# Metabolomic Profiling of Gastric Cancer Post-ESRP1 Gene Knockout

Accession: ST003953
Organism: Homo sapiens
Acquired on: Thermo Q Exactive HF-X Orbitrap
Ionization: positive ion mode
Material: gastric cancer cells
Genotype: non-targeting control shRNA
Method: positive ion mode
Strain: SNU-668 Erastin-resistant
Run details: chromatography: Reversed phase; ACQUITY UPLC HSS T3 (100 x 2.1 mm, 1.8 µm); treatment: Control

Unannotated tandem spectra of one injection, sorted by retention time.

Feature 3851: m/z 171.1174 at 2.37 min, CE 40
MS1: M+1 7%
strong (>30%): 125.112
medium (5-30%): 69.983 70.980 87.994 88.990 106.004 107.001 124.106 126.115 129.020 130.017 171.117
weak (<5%): 67.054 68.983 69.070 83.015 84.011 86.993 101.025 102.022 105.003 106.073 107.079 109.101 111.010 112.006 112.080 131.019 135.074 148.051 149.048 154.035

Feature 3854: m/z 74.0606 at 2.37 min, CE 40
strong (>30%): 71.030 74.060
medium (5-30%): 57.034 62.024 71.530 72.028
weak (<5%): 56.050 56.058 56.965 58.029 62.525 63.023 65.919

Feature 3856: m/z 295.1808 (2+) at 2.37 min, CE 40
strong (>30%): 70.066 72.081 84.081 120.081 187.107 375.260
medium (5-30%): 55.055 60.045 82.066 86.097 88.040 88.642 121.003 127.087 129.102 130.085 142.086 159.030 159.113 188.110 189.159 215.104 216.602 244.598 286.177 288.229 303.033 376.263

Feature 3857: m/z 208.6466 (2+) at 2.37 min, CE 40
strong (>30%): 70.066 72.081 84.081 86.097 129.102 130.087 147.113 149.059
medium (5-30%): 59.390 69.070 84.045 92.132 96.082 107.050 112.087 113.556 130.107 149.024 152.845 156.975 174.984 184.970 202.980 260.198 268.142

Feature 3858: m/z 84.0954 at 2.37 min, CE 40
strong (>30%): 63.023 72.028
medium (5-30%): 56.050
weak (<5%): 53.003 54.018 55.055 56.058 56.965 57.034 57.071 67.055 71.030 81.034

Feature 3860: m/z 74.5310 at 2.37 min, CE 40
strong (>30%): 56.050 56.965 57.034 62.525 71.530 72.028
medium (5-30%): 56.058 58.029 63.023 71.030

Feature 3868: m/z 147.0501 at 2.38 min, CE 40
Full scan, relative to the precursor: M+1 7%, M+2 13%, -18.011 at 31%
strong (>30%): 67.968 68.982 84.045 84.081 86.993 91.055 105.004 105.069 119.050

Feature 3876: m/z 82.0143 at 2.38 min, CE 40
strong (>30%): 62.024 71.029
medium (5-30%): 55.055 82.014
weak (<5%): 53.019 56.965 78.038 80.035

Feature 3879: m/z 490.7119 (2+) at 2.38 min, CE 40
strong (>30%): 120.081 177.102
medium (5-30%): 70.066 121.084 133.060 173.055 178.105 205.097 481.701 490.710 604.276 776.313
weak (<5%): 84.044 84.081 86.096 87.056 88.040 112.087 115.050 115.086 120.101 120.110 127.049 152.082 190.082 206.097 227.114 262.116 377.141 388.665 416.185 462.193 482.201 482.709 759.319 777.333

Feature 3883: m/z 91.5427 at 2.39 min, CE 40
strong (>30%): 73.047
medium (5-30%): 56.965 62.024 65.039 71.029 72.937 74.047 82.014
weak (<5%): 51.013 72.028 72.945

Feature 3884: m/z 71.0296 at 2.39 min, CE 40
strong (>30%): 55.055 62.024 71.030
medium (5-30%): 57.058 62.525 63.023
weak (<5%): 53.039 56.050 62.333

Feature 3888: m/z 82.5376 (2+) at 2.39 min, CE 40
strong (>30%): 62.024 71.030
medium (5-30%): 55.055 62.525 63.023 71.530 72.028 100.024
weak (<5%): 50.516 53.019 73.532 78.037 80.035 82.537 101.026 102.022 118.035

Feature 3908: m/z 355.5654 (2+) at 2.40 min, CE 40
strong (>30%): 70.066 136.061
medium (5-30%): 73.047 84.081 86.097 91.058 110.071 141.102 285.009 320.159 363.058 461.037
weak (<5%): 53.482 61.011 72.081 84.044 97.029 114.037 129.101 136.085 137.064 166.061 185.513 216.757 223.153 236.938 249.178 251.011 251.150 268.977 282.642 294.998 311.149 320.659 320.998 479.064

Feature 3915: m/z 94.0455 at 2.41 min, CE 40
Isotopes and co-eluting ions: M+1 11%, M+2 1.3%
strong (>30%): 62.024 71.030
medium (5-30%): 63.023 72.028 82.014
weak (<5%): 53.039 55.055 67.055 80.035

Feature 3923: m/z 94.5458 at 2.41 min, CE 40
strong (>30%): 62.024 71.030
medium (5-30%): 63.023 72.028 82.014
weak (<5%): 53.020 53.039 55.055 67.055 77.039 80.035 83.016 84.012

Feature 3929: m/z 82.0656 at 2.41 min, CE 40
strong (>30%): 62.024 71.030
medium (5-30%): 55.055
weak (<5%): 53.019 56.965 80.035

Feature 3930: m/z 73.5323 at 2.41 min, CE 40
strong (>30%): 55.055 62.024 71.030
medium (5-30%): 56.050 56.058 57.034 61.011 62.525 71.530 72.028
weak (<5%): 51.878 55.018 58.042 59.073 62.990 63.023 67.730

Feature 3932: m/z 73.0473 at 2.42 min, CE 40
strong (>30%): 55.055 62.024 71.030 73.047
medium (5-30%): 56.050 56.058 61.011 62.525 71.530
weak (<5%): 53.019 53.039 55.018 57.034 58.042 62.990

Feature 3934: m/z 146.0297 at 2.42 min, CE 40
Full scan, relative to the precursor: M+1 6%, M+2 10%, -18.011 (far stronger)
strong (>30%): 68.983 86.993 91.054 105.004 119.051 119.086

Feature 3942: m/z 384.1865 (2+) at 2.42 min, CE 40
strong (>30%): 70.066 101.071 110.071 320.158 320.660
medium (5-30%): 74.060 86.097 129.066 129.101 166.061 251.150 252.071 282.641 311.155 348.203 411.162
weak (<5%): 56.050 71.069 84.045 84.081 95.061 136.061 160.608 166.096 183.150 195.084 217.838 225.130 234.127 239.114 283.146 303.051 311.657 321.161 429.176 639.322

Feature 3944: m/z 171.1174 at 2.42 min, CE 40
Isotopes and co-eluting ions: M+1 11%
strong (>30%): 125.112
medium (5-30%): 69.983 70.980 86.993 87.994 88.990 106.005 107.001 124.106 126.115 129.020 130.017
weak (<5%): 68.983 82.014 83.015 84.011 89.071 97.095 101.025 102.022 105.004 106.073 107.079 108.085 109.101 110.009 111.009 112.007 112.081 128.019 135.074 148.052 149.048 154.035 171.117

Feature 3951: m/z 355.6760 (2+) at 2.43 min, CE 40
strong (>30%): 70.066 73.047 110.071 136.062
medium (5-30%): 74.061 86.097 91.057 129.103 141.102 161.095 249.185 251.148 268.976 282.643 285.009 291.651 320.160 461.045 497.310
weak (<5%): 84.081 98.361 164.565 535.854

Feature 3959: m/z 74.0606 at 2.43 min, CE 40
strong (>30%): 71.029 74.060
medium (5-30%): 57.034 62.024 71.530 72.028
weak (<5%): 56.050 56.058 56.965 58.030 62.525 63.023

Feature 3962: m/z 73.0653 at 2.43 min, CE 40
strong (>30%): 55.055 62.024 71.030 73.065
medium (5-30%): 56.050 56.058 61.011 71.530
weak (<5%): 53.039 57.034 58.995 62.525 62.990

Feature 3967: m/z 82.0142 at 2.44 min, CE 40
strong (>30%): 62.024 71.030
medium (5-30%): 55.055 82.014
weak (<5%): 53.019 56.965 78.037 80.035

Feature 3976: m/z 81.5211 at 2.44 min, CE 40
strong (>30%): 62.024 71.030
medium (5-30%): 79.055
weak (<5%): 53.019 53.039 56.965

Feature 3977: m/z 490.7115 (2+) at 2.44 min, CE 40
strong (>30%): 120.081 177.102
medium (5-30%): 70.066 72.082 84.045 84.081 86.096 88.041 110.072 115.087 121.084 127.049 129.102 133.061 201.124 205.096 263.085 388.665 481.705 604.283 745.717 776.322
weak (<5%): 99.644 115.050 157.952 174.777

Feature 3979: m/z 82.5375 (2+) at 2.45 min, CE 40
strong (>30%): 62.024 71.030
medium (5-30%): 55.055 62.525 63.023 71.530 72.028 100.025
weak (<5%): 50.516 53.020 78.038 80.035 82.537 101.025 102.021 118.035

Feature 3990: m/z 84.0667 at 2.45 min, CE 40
strong (>30%): 63.023 72.028
medium (5-30%): 56.050
weak (<5%): 53.003 55.055 56.058 56.966 67.055 79.036 81.034

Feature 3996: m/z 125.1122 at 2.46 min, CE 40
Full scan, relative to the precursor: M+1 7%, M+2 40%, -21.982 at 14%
strong (>30%): 125.112
medium (5-30%): 84.960 106.073 107.079
weak (<5%): 94.073 97.095 98.101 102.022 105.067 108.044 108.085

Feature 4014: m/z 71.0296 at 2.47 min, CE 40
strong (>30%): 55.055 71.030
medium (5-30%): 53.003 53.039 57.058 62.024
weak (<5%): 58.017 62.525

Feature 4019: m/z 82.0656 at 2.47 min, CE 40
strong (>30%): 62.024 71.030
medium (5-30%): 55.055
weak (<5%): 53.019 56.965 78.037 80.035

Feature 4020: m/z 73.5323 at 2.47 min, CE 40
strong (>30%): 55.055 62.024 71.030
medium (5-30%): 56.050 56.058 61.011 62.525 71.530 72.028
weak (<5%): 53.039 55.018 57.034 58.042 62.990 63.023

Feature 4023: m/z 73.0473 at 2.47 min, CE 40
strong (>30%): 55.055 62.024 71.030 73.047
medium (5-30%): 56.050 56.058 61.011 71.530
weak (<5%): 53.019 53.039 53.684 55.019 57.034 58.042 62.525 62.990 69.724

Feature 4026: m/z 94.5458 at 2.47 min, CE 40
strong (>30%): 62.024 71.030
medium (5-30%): 63.023 72.028 82.014
weak (<5%): 53.019 53.039 55.055 67.054 77.039 78.037 80.035 84.012

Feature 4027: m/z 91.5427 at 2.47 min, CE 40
strong (>30%): 73.047
medium (5-30%): 56.965 62.024 65.039 71.029 72.937 74.048 82.014

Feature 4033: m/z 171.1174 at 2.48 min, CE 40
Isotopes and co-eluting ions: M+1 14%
strong (>30%): 125.112
medium (5-30%): 69.983 70.980 86.993 87.994 88.990 106.004 107.001 124.106 126.116 129.020 130.017 171.117
weak (<5%): 68.983 69.071 82.014 83.015 84.012 97.095 100.025 101.026 102.022 105.004 106.073 107.079 108.085 111.010 112.007 112.080 128.019 135.075 148.051 149.048

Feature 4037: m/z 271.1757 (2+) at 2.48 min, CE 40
strong (>30%): 70.065 86.097
medium (5-30%): 69.070 72.081 84.045 84.080 87.045 112.087 115.087 116.071 129.101 152.071 175.118 185.164 197.103 216.591 227.175 305.043 329.191 428.259
weak (<5%): 149.132

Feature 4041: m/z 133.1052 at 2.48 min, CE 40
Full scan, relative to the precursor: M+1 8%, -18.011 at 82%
strong (>30%): 61.011 74.024 87.026 87.100 92.900 105.070

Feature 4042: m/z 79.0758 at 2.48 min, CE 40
strong (>30%): 53.039 63.998
medium (5-30%): 51.024 53.003 56.965 58.752 60.625 60.987 61.011 77.039
